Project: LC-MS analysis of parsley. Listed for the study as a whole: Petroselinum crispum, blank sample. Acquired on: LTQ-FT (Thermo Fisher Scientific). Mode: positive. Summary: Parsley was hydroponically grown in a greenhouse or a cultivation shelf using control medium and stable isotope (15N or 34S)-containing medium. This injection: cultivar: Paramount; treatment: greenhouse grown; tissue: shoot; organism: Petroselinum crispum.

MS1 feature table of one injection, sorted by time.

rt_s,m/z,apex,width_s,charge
2617,649.9970,4.7e4,16,-
2617,475.2176,4.3e4,20,-
2617,441.2331,3.6e4,15,-
2617,480.4318,3.4e4,20,-
2617,736.6608,3.2e4,22,-
2617,653.2819,2.9e4,18,-
2617,858.3761,2.8e4,17,1
2617,552.5000,2.7e4,13,-
2618,540.2443,6.7e4,15,1
2618,444.2804,6.4e4,17,-
2618,539.3428,4.1e4,58,1
2618,546.3124,4.1e4,15,-
2618,183.0863,3.7e4,42,-
2620,841.3511,1.2e5,15,1
2620,638.2296,7.1e4,15,1
2620,581.5450,5.1e4,13,-
2620,526.1610,4.4e4,21,-
2620,480.4102,3.2e4,33,-
2620,736.6181,3.2e4,11,-
2620,613.8523,3.1e4,13,-
2620,690.5814,3.0e4,18,-
2622,416.2416,5.7e4,20,-
2622,547.3329,5.4e4,12,-
2622,641.1716,4.9e4,15,1
2622,478.2754,4.5e4,14,2
2622,374.1268,3.3e4,20,-
2622,876.4446,3.3e4,13,1
2622,595.1662,3.0e4,15,1
2622,416.2569,2.7e4,17,1
2624,515.2885,5.4e4,15,1
2624,581.5556,5.3e4,8,-
2624,649.9688,4.9e4,13,-
2624,526.1707,4.8e4,8,-
2624,450.1971,4.2e4,22,1
2624,613.8666,3.7e4,19,-
2627,578.3569,8.1e4,14,1
2627,307.1024,8.0e4,22,1
2627,433.1707,3.2e4,20,-
2627,321.0792,2.9e4,13,-
2628,622.3647,1.1e5,13,1
2628,526.1933,4.0e4,15,-
2628,720.2498,3.2e4,11,-
2628,436.2178,3.0e4,10,1
2628,594.1644,2.7e4,10,-
2630,639.1560,1.1e5,14,1
2630,581.5804,4.6e4,12,-
2630,649.9950,4.0e4,13,-
2630,613.8914,3.1e4,9,-
2632,650.0122,3.1e4,25,-
2634,436.2177,2.9e4,8,-
2634,549.1453,2.8e4,19,-
2636,581.5710,4.0e4,14,-
2636,473.2018,3.9e4,17,1
2636,506.2993,3.6e4,16,-
2636,526.1846,3.6e4,12,-
2636,613.8798,2.8e4,14,-
2636,736.6509,2.7e4,21,-
2636,574.2497,2.6e4,17,-
2638,474.3272,7.0e4,15,1
2638,370.1861,6.6e4,16,1
2638,540.3016,3.4e4,12,1
2642,492.2076,8.7e4,14,1
2642,482.2597,4.7e4,20,1
2642,348.2017,3.7e4,16,-
2644,475.2174,4.5e4,22,1
2646,592.2238,5.2e4,16,1
2646,501.2332,4.9e4,14,1
2646,433.1129,3.0e4,16,-
2646,467.2487,2.6e4,26,-
2648,586.2493,4.2e4,14,1
2648,183.0863,2.9e4,10,-
2650,638.2290,1.3e5,14,1
2650,399.1649,4.4e4,18,1
2650,455.1314,3.1e4,20,-
2656,503.1913,1.2e5,16,1
2656,538.2282,5.0e4,16,1
2656,473.1588,3.3e4,16,-
2656,627.3226,2.8e4,14,-
2656,685.4006,2.8e4,22,1
2660,504.3015,4.4e4,14,1
2660,696.3857,4.0e4,10,2
2662,509.2230,3.7e4,13,1
2662,581.5620,3.5e4,8,-
2662,526.1754,3.3e4,6,-
2663,585.2339,1.2e5,13,1
2663,592.3360,4.7e4,15,1
2665,529.2677,9.2e4,15,1
2665,564.2914,4.4e4,13,1
2667,456.1799,6.9e4,15,1
2667,362.1094,5.7e4,21,1
2667,591.3590,3.8e4,12,1
2667,581.5859,3.6e4,19,-
2667,526.1974,3.5e4,17,-
2667,650.0038,3.3e4,14,-
2667,183.0863,3.3e4,23,-
2669,611.1608,1.0e5,16,1
2669,622.3831,6.7e4,12,1
2669,696.4382,5.6e4,14,1
2669,666.3911,5.4e4,16,1
2669,559.3147,4.8e4,12,1
